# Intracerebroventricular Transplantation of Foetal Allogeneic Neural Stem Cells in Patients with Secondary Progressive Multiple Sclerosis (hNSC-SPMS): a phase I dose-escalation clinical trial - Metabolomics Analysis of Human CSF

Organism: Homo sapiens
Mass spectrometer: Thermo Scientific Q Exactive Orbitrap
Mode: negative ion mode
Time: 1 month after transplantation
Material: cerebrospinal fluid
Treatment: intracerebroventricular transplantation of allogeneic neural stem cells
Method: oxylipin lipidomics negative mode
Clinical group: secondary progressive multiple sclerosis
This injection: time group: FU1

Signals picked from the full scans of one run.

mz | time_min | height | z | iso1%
687.3180 | 4.02 | 1.1e5 | 1 | 58
226.0064 | 4.02 | 9.1e4 | - | -
367.0140 | 4.02 | 5.4e4 | - | -
458.9684 | 4.02 | 4.9e4 | - | -
335.1171 | 4.02 | 3.3e4 | - | -
325.2381 | 4.02 | 2.7e4 | - | -
427.0318 | 4.02 | 2.5e4 | - | -
312.4980 | 4.03 | 2.9e5 | 1 | 19
316.0573 | 4.03 | 2.2e5 | - | -
297.5802 | 4.03 | 2.2e5 | 1 | 25
296.5122 | 4.03 | 1.8e5 | - | -
317.0541 | 4.03 | 1.7e5 | 1 | 22
138.0259 | 4.03 | 1.1e5 | - | -
680.0762 | 4.03 | 9.7e4 | 1 | 58
281.0149 | 4.03 | 8.0e4 | - | -
313.4959 | 4.03 | 8.0e4 | - | -
264.9826 | 4.03 | 4.8e4 | - | -
559.0187 | 4.03 | 4.6e4 | - | -
456.9676 | 4.03 | 4.1e4 | - | -
297.5094 | 4.03 | 4.1e4 | - | -
457.9687 | 4.03 | 3.4e4 | - | -
403.1104 | 4.03 | 2.9e4 | - | -
146.0811 | 4.03 | 2.5e4 | - | -
295.1372 | 4.03 | 2.1e4 | - | -
210.1129 | 4.03 | 1.8e4 | - | -
133.0677 | 4.04 | 1.7e5 | 1 | 12
381.0535 | 4.04 | 1.6e5 | 1 | 31
239.0229 | 4.04 | 1.3e5 | - | -
313.6621 | 4.04 | 1.1e5 | - | -
159.0084 | 4.04 | 8.8e4 | - | -
455.9690 | 4.04 | 4.3e4 | - | -
434.9912 | 4.04 | 3.5e4 | - | -
433.0116 | 4.04 | 3.2e4 | - | -
284.9914 | 4.04 | 3.2e4 | - | -
179.0737 | 4.04 | 2.9e4 | - | -
403.0485 | 4.04 | 2.3e4 | - | -
100.9321 | 4.04 | 2.6e5 | - | -
313.6559 | 4.04 | 2.5e5 | - | -
282.9947 | 4.04 | 2.1e5 | - | -
284.9740 | 4.04 | 1.2e5 | - | -
302.9847 | 4.04 | 1.2e5 | - | -
302.0052 | 4.04 | 1.2e5 | - | -
312.5077 | 4.04 | 1.1e5 | - | -
416.0016 | 4.04 | 1.0e5 | 1 | 38
226.9865 | 4.04 | 9.8e4 | - | -
343.0527 | 4.04 | 9.3e4 | - | -
303.0029 | 4.04 | 6.8e4 | - | -
296.5195 | 4.04 | 6.6e4 | - | -
458.0007 | 4.04 | 5.4e4 | - | -
333.1382 | 4.04 | 4.5e4 | - | -
341.0735 | 4.04 | 4.3e4 | - | -
283.9944 | 4.04 | 3.5e4 | - | -
353.0491 | 4.04 | 3.3e4 | - | -
153.0577 | 4.04 | 2.9e4 | - | -
110.0234 | 4.04 | 2.4e4 | - | -
202.1077 | 4.04 | 2.2e4 | - | -
157.1222 | 4.04 | 1.9e4 | - | -
560.0145 | 4.04 | 1.9e4 | - | -
451.0225 | 4.05 | 1.2e5 | 1 | 30
558.0169 | 4.05 | 1.1e5 | - | -
435.2957 | 4.05 | 7.3e4 | - | -
413.0028 | 4.05 | 5.8e4 | 1 | 41
277.1441 | 4.05 | 4.7e4 | - | -
133.0493 | 4.05 | 4.6e4 | - | -
287.2223 | 4.05 | 4.2e4 | - | -
378.2763 | 4.05 | 4.0e4 | - | -
182.0814 | 4.05 | 3.1e4 | - | -
455.9852 | 4.05 | 2.9e4 | - | -
107.0236 | 4.05 | 2.7e4 | - | -
360.9731 | 4.05 | 2.6e4 | - | -
187.9410 | 4.05 | 1.8e4 | - | -
127.0377 | 4.05 | 2.7e4 | - | -
744.1404 | 4.05 | 2.0e4 | - | -
240.0636 | 4.06 | 1.0e5 | - | -
124.0391 | 4.06 | 2.3e4 | - | -
464.2370 | 4.06 | 1.8e4 | - | -
259.1185 | 4.06 | 2.8e4 | - | -
487.0174 | 4.06 | 2.1e4 | - | -
439.1528 | 4.06 | 1.8e4 | - | -
495.0487 | 4.07 | 2.7e5 | 1 | 33
450.0429 | 4.07 | 5.7e4 | - | -
485.0192 | 4.07 | 3.0e4 | - | -
385.0813 | 4.08 | 2.9e4 | - | -
541.0364 | 4.08 | 2.7e4 | - | -
645.1303 | 4.09 | 2.0e4 | - | -
277.1809 | 4.10 | 9.0e4 | - | -
315.1809 | 4.10 | 5.1e4 | - | -
371.2440 | 4.10 | 4.9e4 | - | -
569.1713 | 4.11 | 9.9e4 | 1 | 25
425.0534 | 4.11 | 9.5e4 | - | -
215.1647 | 4.11 | 7.8e4 | - | -
427.0498 | 4.11 | 5.0e4 | 1 | 29
209.0122 | 4.11 | 4.4e4 | - | -
365.0346 | 4.11 | 2.1e4 | - | -
301.0231 | 4.11 | 2.9e5 | - | -
375.0414 | 4.11 | 9.5e4 | 1 | 20
315.0215 | 4.11 | 8.8e4 | - | -
367.0139 | 4.11 | 4.5e4 | 1 | 21
302.0223 | 4.11 | 4.3e4 | - | -
431.0326 | 4.12 | 2.4e5 | 1 | 33
374.0450 | 4.12 | 1.3e5 | - | -
419.0508 | 4.12 | 1.3e5 | 1 | 32
747.3756 | 4.12 | 8.3e4 | 1 | 48
247.1701 | 4.12 | 6.7e4 | - | -
224.0322 | 4.12 | 6.5e4 | - | -
285.2072 | 4.13 | 1.3e5 | 1 | 18
329.0733 | 4.13 | 4.7e4 | - | -
391.2854 | 4.13 | 9.0e4 | 1 | 32
525.0412 | 4.13 | 5.3e4 | 1 | 42
393.1509 | 4.15 | 7.0e4 | 1 | 19
229.1805 | 4.15 | 3.8e4 | - | -
431.3172 | 4.15 | 2.3e4 | - | -
283.2281 | 4.15 | 2.0e4 | - | -
317.1063 | 4.15 | 2.0e4 | - | -
371.1564 | 4.15 | 1.8e4 | - | -
429.3009 | 4.16 | 2.3e5 | 1 | 30
475.3065 | 4.16 | 6.2e4 | 1 | 36
497.2887 | 4.16 | 4.7e4 | - | -
315.1345 | 4.16 | 3.4e4 | - | -
300.2180 | 4.16 | 3.0e4 | - | -
387.1340 | 4.16 | 2.3e4 | - | -
405.1065 | 4.16 | 1.9e4 | - | -
277.1445 | 4.16 | 7.1e4 | - | -
311.0629 | 4.16 | 4.1e4 | - | -
387.2389 | 4.18 | 5.9e4 | - | -
499.0721 | 4.18 | 1.8e4 | - | -
513.0592 | 4.18 | 3.0e5 | 1 | 40
503.0307 | 4.18 | 2.9e5 | 1 | 37
304.9643 | 4.18 | 2.3e5 | - | -
423.0093 | 4.18 | 2.1e5 | 1 | 30
232.9243 | 4.18 | 9.5e4 | - | -
495.0488 | 4.18 | 8.3e4 | 1 | 31
350.9696 | 4.18 | 6.7e4 | - | -
512.9784 | 4.18 | 6.2e4 | 1 | 30
557.0854 | 4.18 | 6.1e4 | 1 | 42
627.0368 | 4.18 | 5.9e4 | 1 | 49
347.0112 | 4.18 | 5.0e4 | - | -
305.9634 | 4.18 | 4.5e4 | - | -
434.9625 | 4.18 | 4.4e4 | - | -
284.9742 | 4.18 | 4.1e4 | - | -
274.9718 | 4.18 | 4.1e4 | - | -
507.0282 | 4.18 | 3.4e4 | 1 | 32
306.9608 | 4.18 | 3.0e4 | - | -
530.0497 | 4.18 | 2.9e4 | - | -
581.0478 | 4.18 | 2.2e4 | - | -
466.9731 | 4.18 | 2.2e4 | - | -
489.0172 | 4.18 | 2.0e4 | - | -
313.1816 | 4.19 | 2.0e4 | - | -
385.3073 | 4.20 | 2.7e4 | - | -
289.9368 | 4.20 | 2.4e4 | - | -
389.2548 | 4.20 | 1.8e4 | - | -
271.2280 | 4.21 | 9.9e4 | 1 | 21
307.1586 | 4.21 | 7.8e4 | - | -
249.9781 | 4.21 | 3.2e4 | - | -
795.3753 | 4.21 | 2.4e4 | 1 | 51
333.1380 | 4.22 | 1.3e5 | 1 | 18
292.9952 | 4.22 | 2.2e4 | - | -
425.0533 | 4.23 | 1.7e5 | 1 | 31
226.9864 | 4.23 | 9.3e4 | - | -
223.3746 | 4.23 | 7.8e4 | - | -
435.0819 | 4.23 | 7.0e4 | - | -
233.0279 | 4.23 | 5.5e4 | - | -
367.0138 | 4.23 | 4.6e4 | - | -
222.6839 | 4.23 | 4.6e4 | - | -
269.0341 | 4.23 | 2.8e4 | - | -
479.1082 | 4.23 | 2.8e4 | - | -
283.0859 | 4.24 | 9.0e4 | - | -
222.6799 | 4.24 | 8.4e4 | - | -
349.0551 | 4.24 | 7.7e4 | 1 | 18
291.0160 | 4.24 | 6.8e4 | - | -
381.0535 | 4.24 | 2.6e4 | - | -
439.0535 | 4.24 | 2.5e4 | - | -
383.2415 | 4.25 | 1.8e5 | 1 | 22
451.2291 | 4.25 | 2.6e4 | - | -
373.2127 | 4.25 | 2.5e4 | - | -
319.1224 | 4.25 | 2.3e4 | - | -
189.1124 | 4.25 | 2.0e4 | - | -
284.9743 | 4.26 | 6.4e4 | - | -
309.1535 | 4.26 | 2.0e4 | - | -
559.3851 | 4.26 | 6.3e4 | 1 | 35
243.1965 | 4.26 | 3.6e4 | - | -
323.1065 | 4.26 | 2.5e4 | - | -
161.0808 | 4.26 | 2.1e4 | - | -
499.0724 | 4.28 | 1.9e5 | 1 | 40
463.0955 | 4.28 | 1.4e5 | 1 | 35
509.1003 | 4.28 | 1.3e5 | 1 | 51
313.2385 | 4.28 | 7.0e4 | - | -
365.1405 | 4.28 | 6.1e4 | 1 | 31
553.1271 | 4.28 | 3.5e4 | 1 | 47
303.9885 | 4.28 | 2.9e4 | - | -
240.0636 | 4.28 | 7.9e4 | - | -
239.4442 | 4.28 | 2.1e4 | - | -
375.0245 | 4.29 | 1.2e5 | 1 | 23
161.8931 | 4.29 | 2.9e4 | - | -
359.0106 | 4.29 | 2.2e4 | - | -
297.2435 | 4.30 | 2.4e5 | 1 | 21
436.9703 | 4.30 | 9.1e4 | 1 | 34
573.0260 | 4.30 | 6.6e4 | 1 | 51
409.0220 | 4.30 | 5.6e4 | 1 | 30
562.9970 | 4.30 | 3.8e4 | 1 | 47
